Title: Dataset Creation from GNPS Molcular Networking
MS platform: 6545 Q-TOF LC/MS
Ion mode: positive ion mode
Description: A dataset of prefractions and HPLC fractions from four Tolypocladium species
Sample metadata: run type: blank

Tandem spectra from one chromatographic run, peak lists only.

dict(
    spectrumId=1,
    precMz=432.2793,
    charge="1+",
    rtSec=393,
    ions=[(70.037, 4), (72.081, 47), (89.061, 100), (283.147, 16), (352.792, 45), (397.282, 17)]
)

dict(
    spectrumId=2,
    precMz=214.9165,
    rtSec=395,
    ions=[(55.021, 38), (56.965, 100), (67.029, 42), (70.942, 37), (72.936, 91), (77.043, 23), (79.052, 46), (201.067, 98)]
)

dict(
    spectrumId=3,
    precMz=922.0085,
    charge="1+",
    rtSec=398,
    ions=[(565.959, 14), (863.540, 5), (916.489, 2), (922.012, 100)]
)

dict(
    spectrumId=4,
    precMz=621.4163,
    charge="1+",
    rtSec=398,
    ions=[(103.039, 2), (175.053, 13), (267.160, 8), (350.836, 4), (435.166, 4), (560.714, 15), (564.331, 2), (621.422, 100)]
)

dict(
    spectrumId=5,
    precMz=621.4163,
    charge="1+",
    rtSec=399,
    ions=[(58.960, 34), (59.049, 4), (84.082, 22), (87.042, 21), (122.069, 27), (172.938, 27), (244.922, 41), (255.209, 10), (621.421, 100)]
)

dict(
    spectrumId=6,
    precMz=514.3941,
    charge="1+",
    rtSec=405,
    ions=[(57.033, 4), (59.049, 100), (73.065, 33), (278.965, 15), (305.000, 14)]
)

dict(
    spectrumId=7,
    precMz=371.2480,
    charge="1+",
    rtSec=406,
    ions=[(80.054, 5), (158.095, 29), (159.097, 4), (183.080, 3), (201.013, 2), (299.114, 2), (311.199, 3), (313.171, 8), (353.136, 3), (371.248, 100)]
)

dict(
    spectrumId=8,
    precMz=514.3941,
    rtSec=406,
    ions=[(57.032, 34), (59.049, 57), (73.065, 100), (87.042, 13), (87.078, 34), (120.986, 15), (258.898, 6), (380.188, 13)]
)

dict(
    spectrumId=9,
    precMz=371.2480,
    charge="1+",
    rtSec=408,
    ions=[(88.074, 32), (89.061, 26), (133.086, 18), (171.115, 38), (197.132, 30), (199.134, 17), (313.106, 31), (337.191, 11), (353.018, 22), (371.248, 100)]
)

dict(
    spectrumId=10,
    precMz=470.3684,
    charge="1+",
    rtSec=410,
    ions=[(59.049, 100), (87.082, 28), (145.124, 6), (180.083, 11), (184.944, 20), (306.108, 9), (373.940, 11), (385.187, 7), (407.157, 5), (409.167, 18)]
)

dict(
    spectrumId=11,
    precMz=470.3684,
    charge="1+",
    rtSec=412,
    ions=[(117.089, 21), (145.120, 100), (155.008, 21), (195.122, 55), (251.193, 20), (344.871, 57), (391.178, 33), (455.840, 14)]
)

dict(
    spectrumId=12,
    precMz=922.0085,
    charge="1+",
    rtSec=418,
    ions=[(166.024, 12), (778.822, 17), (790.015, 2), (922.008, 100)]
)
